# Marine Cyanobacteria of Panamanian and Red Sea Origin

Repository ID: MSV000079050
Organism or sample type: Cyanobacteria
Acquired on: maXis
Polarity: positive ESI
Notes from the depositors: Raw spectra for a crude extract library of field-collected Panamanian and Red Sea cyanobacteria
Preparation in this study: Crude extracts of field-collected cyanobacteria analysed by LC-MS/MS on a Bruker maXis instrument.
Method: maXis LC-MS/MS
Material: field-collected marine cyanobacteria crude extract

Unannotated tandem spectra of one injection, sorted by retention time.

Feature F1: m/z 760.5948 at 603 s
184.072|1000 185.076|117 190.137|76 237.228|81 289.199|81 303.118|76 329.206|83 371.260|76 418.287|69 709.897|89 757.472|83 757.511|112 758.446|64 758.555|101

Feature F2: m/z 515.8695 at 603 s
133.084|624 139.076|534 213.073|722 214.076|511 221.136|534 221.164|489 327.142|677 342.185|564 411.323|519 492.243|489 507.357|970 507.852|1000 513.238|504 513.333|827

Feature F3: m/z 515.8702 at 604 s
177.114|387 184.071|649 188.105|345 210.124|392 213.082|361 307.239|351 377.225|351 507.349|809 507.852|454 508.347|490 513.318|1000 513.372|351 513.425|371 515.868|397

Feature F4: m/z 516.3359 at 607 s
175.110|66 202.124|199 248.130|140 249.138|88 308.209|68 321.185|80 344.180|147 404.202|120 406.245|78 456.310|87 497.326|74 513.428|95 514.423|67 516.329|1000

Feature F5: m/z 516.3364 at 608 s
165.055|254 175.115|461 202.121|1000 220.133|353 230.114|298 239.239|381 248.127|877 261.115|441 303.169|357 348.139|421 376.274|306 390.923|262 456.309|349 457.300|282

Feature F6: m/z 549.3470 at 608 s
105.070|88 184.072|73 225.078|125 265.070|123 371.103|96 377.194|95 448.425|67 489.318|86 490.315|115 534.274|70 540.671|67 546.375|93 547.357|66 549.341|1000

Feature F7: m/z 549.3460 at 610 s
111.043|44 161.060|55 207.068|42 225.073|43 325.086|67 377.196|128 414.844|44 437.207|48 489.316|90 533.289|51 546.373|85 546.439|56 547.404|42 549.339|1000

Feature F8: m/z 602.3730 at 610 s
150.128|132 200.141|148 228.136|163 230.150|103 246.148|103 247.134|109 256.132|118 275.153|146 490.232|97 509.479|98 545.482|159 546.501|153 564.488|133 602.366|1000

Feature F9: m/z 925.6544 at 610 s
184.074|125 464.317|103 485.286|134 490.338|155 516.328|247 517.338|119 531.293|89 549.341|92 551.351|85 922.012|175 923.015|144 923.096|111 924.006|96 925.643|1000

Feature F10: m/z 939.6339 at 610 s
184.072|681 312.250|460 313.283|372 513.390|380 516.330|372 549.333|1000 553.264|487 571.360|522 936.678|717 937.686|628

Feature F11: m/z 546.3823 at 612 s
133.065|476 151.076|401 161.059|896 207.064|755 225.076|783 226.079|420 243.084|410 292.146|392 377.192|382 437.219|1000 489.318|877 543.405|472 544.400|608 546.375|934

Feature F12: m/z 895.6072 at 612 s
125.094|56 147.064|58 184.071|147 371.076|80 420.277|63 463.301|128 464.285|66 519.333|58 549.346|69 573.410|59 795.949|78 892.619|56 892.687|104 895.594|1000

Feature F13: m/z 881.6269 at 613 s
71.963|264 123.081|248 184.076|1000 304.303|272 314.190|256 353.180|252 609.273|492 734.514|256 854.743|291 877.665|256 878.560|433 878.646|264 879.557|276 879.625|307

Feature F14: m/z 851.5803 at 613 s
136.083|521 184.075|835 252.128|471 349.196|504 430.290|1000 463.297|711 549.325|670 550.346|471 669.806|471 787.476|537 792.479|488 848.487|521 849.516|554 849.556|513

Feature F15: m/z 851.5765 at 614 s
184.075|643 430.294|80 431.302|114 445.288|80 445.325|86 446.250|79 463.302|137 496.333|90 544.243|73 549.335|73 550.358|112 557.236|79 793.551|83 851.570|1000

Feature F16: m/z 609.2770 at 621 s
105.066|87 435.220|93 436.217|98 450.234|89 463.210|103 464.209|91 477.228|89 478.233|132 550.257|423 551.261|211 606.447|200 606.552|86 607.443|127 609.272|1000

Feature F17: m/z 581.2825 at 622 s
105.067|152 125.000|101 184.074|97 269.149|89 325.213|87 476.214|105 549.246|134 550.250|116 553.241|152 578.287|188 578.454|101 579.388|91 579.435|86 581.275|1000

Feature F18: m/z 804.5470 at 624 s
125.001|35 184.074|1000 185.078|63 804.538|209

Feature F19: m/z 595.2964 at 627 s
185.076|99 279.212|115 322.169|123 450.232|106 477.233|211 503.240|94 549.244|211 550.255|249 566.258|108 566.304|128 592.432|146 593.339|100 593.416|180 595.291|1000

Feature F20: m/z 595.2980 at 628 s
450.237|65 463.207|69 476.219|125 503.246|94 522.263|105 523.262|82 549.248|361 550.255|301 551.255|117 551.297|80 567.291|105 592.408|61 593.417|66 595.289|1000

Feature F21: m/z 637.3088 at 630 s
351.098|89 462.187|92 477.226|114 477.264|144 478.224|114 490.275|91 531.240|122 551.264|787 552.266|383 552.391|74 559.222|77 560.228|99 635.384|149 637.301|1000

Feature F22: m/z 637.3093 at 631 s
477.266|60 478.229|69 522.221|73 531.241|185 533.252|101 534.264|65 536.233|59 550.252|68 551.266|1000 552.266|388 553.273|97 559.233|127 635.416|112 637.302|599

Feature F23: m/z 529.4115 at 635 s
105.067|227 139.086|103 147.127|87 160.117|81 166.059|81 184.071|183 190.068|77 242.238|95 264.274|86 404.299|80 527.380|109 527.422|111 527.452|146 529.407|1000

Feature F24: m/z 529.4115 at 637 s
106.070|79 149.064|79 184.077|75 193.047|104 248.094|77 343.213|95 344.195|62 449.323|78 526.370|123 527.386|92 527.434|123 527.492|65 527.798|73 529.404|1000

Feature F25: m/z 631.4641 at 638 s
109.099|301 157.099|390 182.090|353 184.070|325 252.230|281 262.254|554 263.255|321 472.452|317 490.458|1000 491.463|518 569.421|269 628.444|325 629.425|883 629.513|378

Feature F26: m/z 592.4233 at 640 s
304.156|286 311.302|333 421.241|279 450.243|330 476.221|469 495.282|412 503.235|350 521.263|367 522.261|435 549.252|1000 550.254|792 567.301|435 568.289|361 589.451|279

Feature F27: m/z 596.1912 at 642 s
466.117|167 480.141|115 493.108|142 494.151|839 495.111|116 495.154|272 496.153|460 497.158|157 522.150|111 550.179|215 568.190|293 570.187|138 593.277|129 596.182|1000

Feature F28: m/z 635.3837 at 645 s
161.095|104 184.074|108 187.079|105 205.087|379 211.096|244 223.094|122 233.084|111 251.090|424 269.105|112 463.232|174 575.356|263 632.454|265 633.413|152 635.374|1000

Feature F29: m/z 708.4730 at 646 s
133.085|471 144.083|362 184.076|1000 229.117|385 233.182|368 309.274|402 364.173|379 497.290|505 537.365|425 547.472|373 704.433|494 705.510|620 705.982|747 706.466|695

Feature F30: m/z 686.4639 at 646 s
279.120|1000 280.138|325 335.178|325 393.262|325 445.184|430 496.665|325 497.348|305 644.308|330 677.099|305 683.347|325 683.413|420 683.968|680 684.471|695 684.534|425
